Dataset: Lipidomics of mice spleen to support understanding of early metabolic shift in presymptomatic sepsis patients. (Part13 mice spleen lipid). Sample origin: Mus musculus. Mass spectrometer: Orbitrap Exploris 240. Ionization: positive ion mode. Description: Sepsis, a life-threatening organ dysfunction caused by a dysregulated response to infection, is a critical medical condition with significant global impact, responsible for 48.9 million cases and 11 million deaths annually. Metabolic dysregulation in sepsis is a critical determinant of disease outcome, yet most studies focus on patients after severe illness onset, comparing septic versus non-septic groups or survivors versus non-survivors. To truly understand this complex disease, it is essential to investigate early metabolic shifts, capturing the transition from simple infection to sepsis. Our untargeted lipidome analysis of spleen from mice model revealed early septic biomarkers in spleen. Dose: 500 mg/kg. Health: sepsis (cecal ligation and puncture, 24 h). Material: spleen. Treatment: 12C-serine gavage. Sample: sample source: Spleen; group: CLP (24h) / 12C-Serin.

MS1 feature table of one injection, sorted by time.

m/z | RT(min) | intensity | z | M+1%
536.504 | 7.52 | 1.7e6 | 1 | 35
880.591 | 7.52 | 1.1e6 | 1 | 47
864.229 | 7.52 | 8.2e5 | 1 | 80
878.244 | 7.52 | 7.1e5 | - | -
912.200 | 7.52 | 5.1e5 | - | -
788.233 | 7.52 | 4.6e5 | - | -
863.563 | 7.52 | 4.3e5 | 1 | 52
868.237 | 7.52 | 4.2e5 | - | -
859.130 | 7.52 | 2.9e5 | - | -
423.770 | 7.52 | 2.7e5 | - | -
236.168 | 7.52 | 2.5e5 | - | -
841.153 | 7.52 | 2.4e5 | - | -
879.244 | 7.53 | 8.6e5 | - | -
299.062 | 7.53 | 2.9e5 | - | -
438.379 | 7.53 | 2.4e5 | - | -
818.607 | 7.54 | 1.2e6 | 1 | 60
518.493 | 7.54 | 9.0e5 | 1 | 46
558.486 | 7.54 | 7.6e5 | 1 | 42
850.491 | 7.54 | 7.1e5 | 1 | 61
892.538 | 7.54 | 5.6e5 | 1 | 55
861.182 | 7.54 | 5.0e5 | - | -
727.572 | 7.54 | 4.3e5 | - | -
822.184 | 7.54 | 3.7e5 | - | -
574.460 | 7.54 | 3.2e5 | - | -
859.231 | 7.54 | 2.7e5 | - | -
803.164 | 7.54 | 2.6e5 | - | -
858.131 | 7.54 | 2.5e5 | - | -
686.220 | 7.55 | 2.0e6 | 1 | 60
846.540 | 7.55 | 1.6e6 | 1 | 48
738.528 | 7.55 | 8.3e5 | 1 | 39
788.543 | 7.55 | 6.8e5 | 1 | 65
682.563 | 7.55 | 5.8e5 | - | -
202.149 | 7.55 | 2.6e5 | - | -
834.529 | 7.56 | 1.2e6 | 1 | 59
808.684 | 7.57 | 7.9e5 | - | -
1480.119 | 7.57 | 3.7e5 | - | -
802.160 | 7.57 | 3.4e5 | - | -
797.529 | 7.59 | 2.9e6 | 1 | 45
802.550 | 7.59 | 5.3e5 | - | -
628.195 | 7.59 | 4.2e5 | - | -
986.221 | 7.59 | 3.5e5 | - | -
683.566 | 7.59 | 2.8e5 | - | -
227.447 | 7.59 | 2.7e5 | - | -
842.522 | 7.60 | 1.6e6 | 1 | 52
812.039 | 7.60 | 4.8e5 | - | -
1207.334 | 7.60 | 3.9e5 | 2 | 160
720.552 | 7.61 | 1.6e6 | 1 | 48
398.762 | 7.61 | 1.1e6 | - | -
781.055 | 7.61 | 1.1e6 | - | -
203.086 | 7.61 | 9.9e5 | - | -
817.622 | 7.61 | 6.5e5 | - | -
1148.337 | 7.61 | 5.7e5 | 2 | 153
816.557 | 7.61 | 5.5e5 | - | -
917.544 | 7.61 | 4.9e5 | - | -
1481.124 | 7.61 | 4.1e5 | - | -
837.549 | 7.61 | 2.8e5 | - | -
1197.817 | 7.61 | 2.7e5 | - | -
769.555 | 7.62 | 1.1e6 | 2 | 106
831.657 | 7.62 | 6.0e5 | - | -
832.659 | 7.62 | 5.9e5 | - | -
942.527 | 7.62 | 5.9e5 | - | -
1156.322 | 7.62 | 4.4e5 | 2 | 181
1197.318 | 7.62 | 4.4e5 | - | -
1160.338 | 7.62 | 4.1e5 | - | -
1173.845 | 7.62 | 3.7e5 | - | -
1190.321 | 7.62 | 3.6e5 | 2 | 124
711.205 | 7.62 | 3.5e5 | - | -
915.539 | 7.62 | 3.3e5 | - | -
987.221 | 7.62 | 3.1e5 | - | -
781.507 | 7.62 | 2.8e5 | - | -
848.544 | 7.63 | 1.4e6 | 1 | 48
777.540 | 7.63 | 1.2e6 | 2 | 89
1182.332 | 7.63 | 6.7e5 | 2 | 141
816.622 | 7.63 | 5.5e5 | - | -
438.379 | 7.63 | 3.2e5 | - | -
712.204 | 7.63 | 2.6e5 | - | -
799.161 | 7.64 | 1.4e6 | - | -
780.586 | 7.64 | 1.1e6 | - | -
833.293 | 7.64 | 4.4e5 | - | -
512.416 | 7.64 | 3.8e5 | - | -
826.544 | 7.64 | 3.7e5 | - | -
463.741 | 7.64 | 3.4e5 | - | -
227.452 | 7.64 | 3.2e5 | - | -
811.539 | 7.65 | 5.6e5 | - | -
725.166 | 7.65 | 5.5e5 | - | -
399.264 | 7.65 | 4.7e5 | - | -
878.520 | 7.65 | 4.6e5 | - | -
860.542 | 7.65 | 4.4e5 | - | -
781.187 | 7.66 | 2.1e6 | 1 | 63
910.511 | 7.66 | 6.6e5 | - | -
914.529 | 7.66 | 6.4e5 | - | -
802.245 | 7.66 | 5.7e5 | - | -
803.248 | 7.66 | 4.8e5 | - | -
759.223 | 7.66 | 4.5e5 | - | -
985.530 | 7.66 | 3.6e5 | - | -
856.583 | 7.66 | 3.5e5 | - | -
630.195 | 7.66 | 2.5e5 | - | -
797.161 | 7.67 | 2.4e6 | 1 | 63
800.163 | 7.67 | 7.4e5 | 1 | 48
865.530 | 7.67 | 6.1e5 | - | -
